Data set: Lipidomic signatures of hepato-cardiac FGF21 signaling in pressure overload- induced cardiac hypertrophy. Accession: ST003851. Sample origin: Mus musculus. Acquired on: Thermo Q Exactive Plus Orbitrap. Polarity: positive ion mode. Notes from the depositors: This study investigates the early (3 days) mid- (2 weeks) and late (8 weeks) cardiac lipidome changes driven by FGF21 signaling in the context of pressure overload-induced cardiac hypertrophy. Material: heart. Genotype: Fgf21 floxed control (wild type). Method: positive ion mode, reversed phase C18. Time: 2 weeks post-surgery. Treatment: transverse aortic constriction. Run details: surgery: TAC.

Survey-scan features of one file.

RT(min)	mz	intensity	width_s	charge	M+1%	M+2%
17.34	936.896	3.7e5	4	1	71	-
17.34	978.943	1.7e5	7	-	-	-
17.34	1066.974	9.0e4	7	-	-	-
17.36	862.859	3.7e5	5	1	49	-
17.39	1028.959	2.3e5	7	1	71	-
17.39	888.875	1.3e5	4	1	69	-
17.42	1002.943	5.7e5	6	1	66	-
17.43	946.917	3.8e5	5	1	70	-
17.43	976.927	3.1e5	5	1	67	-
17.43	972.932	1.8e5	6	1	71	-
17.43	988.964	1.8e5	5	1	69	-
17.43	950.912	1.4e5	6	1	65	-
17.43	1019.975	9.5e4	12	-	-	-
17.43	1014.980	8.0e4	4	-	-	-
17.45	920.901	3.7e5	4	1	56	-
17.45	962.948	1.7e5	4	-	-	-
17.47	1113.053	1.2e5	8	1	81	-
17.48	1042.974	5.1e5	7	1	79	-
17.48	1085.022	1.8e5	7	1	72	-
17.48	1127.068	1.2e5	6	-	-	-
17.51	1016.959	1.0e6	5	1	72	28
17.51	1059.006	4.4e5	5	1	73	37
17.51	1101.053	2.5e5	5	1	80	28
17.51	1087.037	2.1e5	6	1	77	-
17.51	1068.990	1.2e5	5	1	87	-
17.54	990.943	5.1e5	4	1	64	-
17.54	1032.991	2.2e5	4	1	72	-
17.54	1095.006	1.8e5	3	-	-	-
17.54	1075.037	1.4e5	6	-	-	-
17.55	964.927	1.6e5	5	1	63	-
17.56	890.890	6.6e5	4	1	62	17
17.61	1030.974	2.1e5	5	1	66	-
17.61	1056.990	7.9e4	4	-	-	-
17.62	1004.959	1.2e5	4	1	70	-
17.62	974.948	1.2e5	4	1	73	-
17.64	1109.022	9.5e4	3	-	-	-
17.65	948.933	1.5e5	4	-	-	-
17.67	1277.167	4.9e5	4	1	103	-
17.67	676.672	8.3e4	112	-	-	-
17.68	779.593	8.7e4	6	-	-	-
17.68	400.342	7.4e4	124	-	-	-
17.70	1044.990	4.8e5	5	1	81	33
17.70	1097.021	3.9e5	4	1	73	-
17.70	1071.005	2.1e5	6	1	80	-
17.70	1087.037	1.5e5	4	1	72	-
17.70	1115.068	1.2e5	6	-	-	-
17.70	786.701	8.9e4	136	-	-	-
17.70	1469.018	7.1e4	5	-	-	-
17.72	1018.974	2.3e5	5	1	85	-
17.72	488.358	1.2e5	182	-	-	-
17.72	250.144	7.2e4	138	-	-	-
17.73	1123.037	7.1e5	4	1	83	33
17.73	1193.116	1.8e5	4	1	86	-
17.73	1173.053	8.7e4	7	-	-	-
17.76	1149.053	8.4e4	7	1	89	-
17.77	1059.006	8.3e4	3	-	-	-
17.80	1111.037	1.4e5	3	1	73	-
17.87	1073.022	1.6e5	4	1	75	-
17.89	1125.053	1.1e6	4	1	81	32
17.89	1167.101	3.2e5	3	1	86	52
17.89	1209.147	2.6e5	3	-	-	-
17.89	1346.233	2.3e5	3	-	-	-
17.90	1099.037	3.5e5	4	1	73	-
17.90	1195.131	3.1e5	3	1	78	-
17.90	1141.084	9.3e4	6	-	-	-
17.90	318.227	7.4e4	126	-	-	-
17.91	1151.069	5.2e5	3	1	92	-
17.91	400.269	1.5e5	185	-	-	-
17.91	356.243	1.4e5	184	-	-	-
17.99	1291.183	3.1e5	3	1	83	-
18.05	1153.084	6.0e5	4	1	87	36
18.05	1127.069	3.8e5	5	1	81	39
18.05	1195.132	2.3e5	4	1	81	60
18.05	1101.053	1.6e5	4	-	-	-
18.05	1223.162	1.5e5	3	1	92	-
18.05	1237.178	1.4e5	3	1	104	-
18.05	1169.117	1.4e5	5	1	86	-
18.05	1211.162	1.0e5	4	1	72	-
18.08	1179.100	1.4e5	4	1	77	-
18.09	658.511	8.8e4	126	-	-	-
18.11	1399.313	3.7e5	3	1	112	-
18.17	374.290	9.0e4	138	-	-	-
18.19	1155.100	2.8e5	5	1	86	-
18.19	1197.148	1.1e5	4	-	-	-
18.21	1181.116	2.3e5	4	1	93	-
18.21	1129.084	1.3e5	4	-	-	-
18.21	476.285	8.1e4	124	-	-	-
18.30	408.253	7.6e4	96	-	-	-
18.31	723.531	1.4e5	153	-	-	-
18.31	165.091	9.0e4	138	-	-	-
18.35	722.528	2.7e5	155	-	-	-
18.35	1183.131	1.7e5	4	1	87	-
18.36	1209.147	8.2e4	3	-	-	-
18.36	500.359	7.3e4	117	-	-	-
18.38	320.206	1.4e5	171	-	-	-
18.38	492.405	1.4e5	150	-	-	-
18.39	348.238	1.9e5	223	-	-	-
18.40	562.403	7.0e4	107	-	-	-
18.42	288.253	7.2e4	112	-	-	-
18.43	526.432	1.7e5	214	-	-	-
18.43	372.274	1.6e5	183	-	-	-
18.43	573.440	1.2e5	138	-	-	-
18.43	459.361	8.4e4	78	-	-	-
18.43	336.201	7.7e4	129	-	-	-
18.43	402.321	7.5e4	112	-	-	-
18.45	195.138	1.1e5	169	-	-	-
18.45	466.410	8.3e4	115	-	-	-
18.46	376.233	1.8e5	296	-	-	-
18.46	167.107	8.8e4	136	-	-	-
18.46	269.247	7.4e4	123	-	-	-
18.47	1211.162	9.5e4	3	-	-	-
18.47	304.211	7.9e4	151	-	-	-
18.49	386.290	1.2e5	167	-	-	-
18.49	540.447	1.1e5	163	-	-	-
18.49	485.388	1.1e5	146	-	-	-
18.49	234.149	7.7e4	132	-	-	-
18.50	488.396	2.5e5	113	-	-	-
18.50	546.400	1.6e5	184	1	29	-
18.50	529.414	1.0e5	142	-	-	-
18.52	486.356	3.3e5	171	1	28	-
18.52	446.311	3.0e5	210	1	25	-
18.52	472.356	9.8e4	86	-	-	-
18.52	501.400	9.0e4	110	-	-	-
18.52	584.474	8.6e4	129	-	-	-
18.52	548.343	7.7e4	120	-	-	-
18.52	544.385	7.3e4	123	-	-	-
18.55	564.375	7.8e4	121	-	-	-
18.56	450.358	1.2e5	135	-	-	-
18.58	474.343	1.6e5	210	-	-	-
18.58	748.542	1.3e5	171	-	-	-
18.59	458.341	9.2e4	73	-	-	-
18.59	253.143	7.0e4	119	-	-	-
18.60	442.316	8.5e4	141	-	-	-
18.61	765.578	8.0e5	170	1	27	-
18.61	752.566	3.0e5	175	-	-	-
18.61	562.359	8.9e4	137	-	-	-
18.63	346.258	1.0e5	165	-	-	-
18.63	348.201	7.8e4	124	-	-	-
18.64	516.332	2.4e5	219	-	-	-
18.64	416.264	1.6e5	233	-	-	-
18.64	458.311	1.5e5	204	-	-	-
18.64	530.443	1.5e5	128	-	-	-
18.64	362.217	1.4e5	172	-	-	-
18.64	227.128	1.2e5	169	-	-	-
18.66	390.285	2.5e5	217	-	-	-
18.66	576.375	1.0e5	135	-	-	-
18.66	532.385	9.4e4	136	-	-	-
18.67	473.377	3.0e5	113	-	-	-
18.67	460.327	2.1e5	206	-	-	-
18.67	448.327	1.8e5	182	-	-	-
18.67	486.343	1.3e5	170	-	-	-
18.67	543.456	1.1e5	94	-	-	-
18.67	380.264	9.7e4	134	-	-	-
18.67	419.283	7.8e4	112	-	-	-
18.69	440.358	3.4e5	225	-	-	-
18.69	408.295	1.5e5	204	-	-	-
18.69	329.247	1.4e5	117	-	-	-
18.69	341.304	1.3e5	188	-	-	-
18.69	308.185	8.3e4	110	-	-	-
18.69	219.138	8.0e4	136	-	-	-
18.69	433.299	7.7e4	115	-	-	-
18.70	556.442	1.1e5	153	-	-	-
18.70	736.543	8.4e4	134	-	-	-
18.70	400.306	8.2e4	138	-	-	-
18.70	372.347	8.1e4	136	-	-	-
18.71	529.440	4.0e5	122	-	-	-
18.71	428.301	1.2e5	167	-	-	-
18.71	255.159	8.2e4	126	-	-	-
18.71	665.460	7.8e4	121	-	-	-
18.73	384.274	9.9e4	138	-	-	-
18.73	432.332	9.8e4	138	-	-	-
18.73	171.101	7.9e4	124	-	-	-
18.74	238.212	2.5e5	126	-	-	-
18.74	420.295	2.2e5	211	1	23	-
18.74	374.217	8.9e4	140	-	-	-
18.74	604.406	7.8e4	102	-	-	-
18.76	764.575	1.6e6	155	-	-	-
18.76	751.562	1.2e6	157	-	-	-
18.76	528.411	3.7e5	173	-	-	-
18.76	416.300	2.2e5	210	1	25	-
18.76	241.222	2.1e5	110	-	-	-
18.76	425.491	2.0e5	225	-	-	-
18.76	315.231	1.8e5	102	-	-	-
18.76	416.215	8.8e4	134	-	-	-
18.76	600.469	8.6e4	138	-	-	-
18.76	500.322	8.5e4	125	-	-	-
18.76	360.275	8.3e4	130	-	-	-
18.76	678.479	7.8e4	134	-	-	-
18.77	515.424	9.1e5	123	-	-	-
18.77	487.393	7.4e5	124	-	-	-
18.77	572.437	3.8e5	159	-	-	-
18.77	500.371	2.0e5	210	-	-	-
18.77	318.315	1.9e5	223	-	-	-
18.77	444.295	1.8e5	218	-	-	-
18.77	502.337	1.6e5	206	-	-	-
18.77	212.197	1.5e5	105	-	-	-
18.77	590.426	1.4e5	169	-	-	-
18.77	546.364	1.1e5	151	-	-	-
18.77	339.344	1.1e5	66	-	-	-
18.77	578.390	7.7e4	122	-	-	-
18.77	705.519	7.6e4	121	-	-	-
18.77	422.384	7.5e4	122	-	-	-
18.77	177.127	7.2e4	112	-	-	-
18.77	506.420	7.0e4	100	-	-	-
18.78	501.409	1.0e6	124	1	32	-
18.78	660.490	2.4e5	159	-	-	-
18.78	179.107	1.5e5	184	-	-	-
18.80	432.295	3.1e5	204	-	-	-
18.80	478.389	3.0e5	198	-	-	-
18.80	266.244	1.4e5	110	-	-	-
18.80	290.159	1.2e5	177	-	-	-
18.80	181.122	9.1e4	144	-	-	-
18.80	522.364	8.1e4	117	-	-	-
18.80	455.388	8.1e4	82	-	-	-
18.80	418.243	7.9e4	127	-	-	-
18.81	252.228	2.6e5	126	-	-	-
18.81	474.380	1.2e5	136	-	-	-
18.81	330.264	8.3e4	138	-	-	-
18.81	197.117	8.0e4	124	-	-	-
18.83	370.258	1.4e5	155	-	-	-
18.83	378.212	8.3e4	136	-	-	-
18.83	209.117	7.3e4	123	-	-	-
18.84	516.428	3.0e5	124	-	-	-
18.84	502.374	1.6e5	198	-	-	-
18.84	430.280	1.5e5	202	-	-	-
18.84	472.327	1.3e5	169	-	-	-
18.84	634.453	1.2e5	159	-	-	-
18.84	492.353	1.1e5	155	-	-	-
18.84	334.185	1.1e5	149	-	-	-
18.84	267.159	1.0e5	149	-	-	-
18.84	388.233	9.0e4	146	-	-	-
18.84	472.291	7.5e4	89	-	-	-
18.84	452.322	7.3e4	122	-	-	-
18.84	446.348	7.1e4	111	-	-	-
18.85	338.341	4.5e5	82	-	-	-
18.85	362.253	2.2e5	217	-	-	-
18.85	358.259	1.9e5	186	-	-	-
18.85	226.180	1.9e5	157	-	-	-
18.85	704.516	1.8e5	171	-	-	-
18.85	168.102	1.5e5	153	-	-	-
18.85	153.091	1.4e5	153	-	-	-
18.85	614.484	1.2e5	153	-	-	-
18.85	518.369	1.1e5	147	-	-	-
18.85	263.081	1.1e5	34	-	-	-
18.85	548.379	1.1e5	162	-	-	-
18.85	244.190	9.2e4	138	-	-	-
18.85	648.462	9.1e4	82	-	-	-
18.85	508.348	8.7e4	129	-	-	-
18.85	517.336	8.5e4	128	-	-	-
18.85	235.169	7.1e4	122	-	-	-
18.87	484.384	4.0e5	237	-	-	-
18.87	490.337	2.2e5	211	-	-	-
18.87	504.353	1.8e5	204	1	29	-
18.87	488.322	1.5e5	206	-	-	-
18.87	183.102	1.4e5	166	-	-	-
18.87	418.316	9.7e4	151	-	-	-
18.87	155.107	9.5e4	133	-	-	-
18.87	392.287	9.2e4	138	-	-	-
18.87	560.379	9.0e4	136	-	-	-
18.87	479.393	9.0e4	133	-	-	-
18.87	590.390	7.3e4	121	-	-	-
18.87	442.280	7.2e4	112	-	-	-
18.87	428.337	7.1e4	119	-	-	-
18.88	213.190	4.7e5	126	-	-	-
18.88	415.211	3.6e5	275	-	-	-
18.88	402.285	3.1e5	159	-	-	-
18.88	445.120	1.2e5	14	-	-	-
18.88	371.101	9.6e4	12	-	-	-
18.88	661.493	8.8e4	138	-	-	-
18.88	389.273	7.5e4	126	-	-	-
18.90	404.300	1.4e5	168	-	-	-
18.90	617.467	9.4e4	151	-	-	-
18.90	699.596	8.2e4	51	-	-	-
18.90	388.305	7.7e4	133	-	-	-
18.90	392.228	7.4e4	108	-	-	-
18.91	225.209	1.5e6	113	1	12	32
18.91	211.193	1.4e6	126	-	-	-
18.91	239.225	5.8e5	111	1	13	-
18.91	534.364	1.1e5	150	-	-	-
18.91	574.395	7.2e4	89	-	-	-
18.94	167.118	3.5e5	225	-	-	-
18.94	616.463	3.1e5	173	-	-	-
18.94	195.186	1.1e5	148	-	-	-
18.94	792.570	8.1e4	113	-	-	-
18.96	368.425	7.4e5	223	-	-	-
18.96	230.248	2.6e5	244	-	-	-
18.96	153.139	2.6e5	188	-	-	-
18.96	286.310	2.6e5	190	-	-	-
18.96	258.279	2.1e5	213	-	-	-
18.96	429.289	1.6e5	11	-	-	-
18.96	346.346	1.4e5	138	-	-	-
18.96	169.133	1.2e5	143	-	-	-
18.96	182.190	1.1e5	138	-	-	-
18.96	245.165	1.1e5	141	-	-	-
18.96	343.295	1.1e5	9	-	-	-
18.96	185.165	1.0e5	64	-	-	-
18.96	396.456	9.8e4	155	-	-	-
18.96	298.222	8.8e4	14	-	-	-
18.96	157.170	8.6e4	18	-	-	-
18.96	246.243	8.4e4	147	-	-	-
18.96	329.105	8.3e4	32	-	-	-
18.96	457.320	7.3e4	4	-	-	-
18.96	187.144	7.2e4	130	-	-	-
18.97	346.310	1.0e6	5	1	24	-
18.97	486.503	9.0e5	5	1	33	-
18.97	514.535	7.8e5	18	1	43	-
18.97	458.472	6.3e5	6	1	32	-
18.97	473.264	5.2e5	4	1	28	-
18.97	374.341	5.2e5	4	1	27	-
18.97	348.326	4.3e5	5	-	-	-
18.97	242.284	3.6e5	162	1	17	-
18.97	180.102	2.7e5	7	-	-	-
18.97	542.566	2.7e5	12	1	37	-
18.97	228.105	2.5e5	67	-	-	-
18.97	326.378	2.4e5	8	-	-	-
18.97	270.315	2.3e5	170	-	-	-
18.97	298.346	2.3e5	6	-	-	-
18.97	176.128	2.3e5	29	-	-	-
18.97	376.357	1.8e5	5	-	-	-
18.97	550.629	1.5e5	172	1	45	-
18.97	243.019	1.1e5	7	-	-	-
18.97	166.086	8.2e4	121	-	-	-
18.97	236.164	7.8e4	136	-	-	-
18.97	400.378	7.7e4	126	-	-	-
19.00	284.331	3.3e5	6	-	-	-
19.00	228.268	1.4e5	7	-	-	-
19.00	365.105	1.4e5	6	-	-	-
19.00	256.300	1.1e5	92	-	-	-
19.00	251.233	9.8e4	5	-	-	-
19.00	251.196	9.4e4	6	-	-	-
19.00	312.362	9.4e4	11	-	-	-
19.01	202.192	1.5e6	4	-	-	-
19.01	231.218	9.9e5	5	1	12	-
19.01	261.228	8.4e5	5	1	15	-
19.01	262.249	7.7e5	4	-	-	-
19.01	305.148	6.3e5	8	-	-	-
19.01	210.196	2.7e5	10	1	12	-
19.01	216.923	2.6e5	7	-	-	-
19.01	307.143	2.5e5	8	-	-	-
19.01	267.228	2.2e5	7	-	-	-
19.01	197.176	2.1e5	6	-	-	-
19.01	213.207	2.0e5	5	-	-	-
19.01	215.223	2.0e5	4	-	-	-
19.01	217.202	1.9e5	4	-	-	-
19.01	243.942	1.7e5	14	-	-	-
19.01	204.220	1.6e5	5	-	-	-
19.01	265.145	1.5e5	6	-	-	-
19.01	259.143	1.2e5	6	-	-	-
19.01	261.131	1.1e5	24	-	-	-
19.01	219.218	1.1e5	5	-	-	-
19.01	218.920	8.6e4	7	-	-	-
19.05	430.914	8.9e5	11	1	7	-
19.05	362.926	7.5e5	11	1	5	-
19.05	498.902	6.2e5	10	1	6	-
19.05	566.890	5.2e5	8	-	-	-
19.05	634.877	3.4e5	8	-	-	-
19.05	158.964	3.1e5	11	-	-	-
19.05	157.108	2.3e5	10	-	-	-
19.05	242.925	1.6e5	12	-	-	-
19.05	160.181	1.4e5	6	-	-	-
19.05	420.885	1.3e5	10	-	-	-
19.05	352.898	1.2e5	10	-	-	-
19.05	447.904	1.1e5	10	-	-	-
19.05	378.900	9.2e4	9	-	-	-
19.05	624.849	8.5e4	8	-	-	-
19.05	264.928	8.4e4	5	-	-	-
19.05	583.880	7.6e4	8	-	-	-
19.05	157.134	7.2e4	9	-	-	-
19.05	514.876	7.1e4	9	-	-	-
19.05	692.836	7.0e4	8	-	-	-
19.05	400.903	7.0e4	5	-	-	-
19.06	702.865	3.4e5	8	-	-	-
19.06	208.087	2.6e5	10	-	-	-
19.06	770.852	2.2e5	8	-	-	-
19.06	838.840	1.6e5	8	-	-	-
19.06	608.878	1.4e5	9	-	-	-
19.06	294.939	1.4e5	11	-	-	-
19.06	210.085	1.2e5	12	-	-	-
19.06	446.888	1.1e5	9	-	-	-
19.06	164.921	1.1e5	21	-	-	-
19.06	540.890	1.0e5	10	-	-	-
19.06	906.827	8.5e4	8	-	-	-
19.08	174.160	1.9e5	10	-	-	-
19.08	248.090	1.5e5	17	-	-	-
19.10	173.201	1.0e5	19	-	-	-
19.16	214.228	9.0e4	29	-	-	-
19.17	172.094	1.0e5	30	-	-	-
19.18	217.105	2.2e5	44	-	-	-
19.21	212.212	1.2e5	30	-	-	-
19.33	453.167	8.7e4	29	1	29	-
19.34	156.042	2.5e5	35	-	-	-
19.49	195.123	1.4e5	29	-	-	-
19.57	195.123	1.3e5	4	-	-	-
19.65	195.123	1.3e5	5	-	-	-
19.86	195.123	1.4e5	16	-	-	-
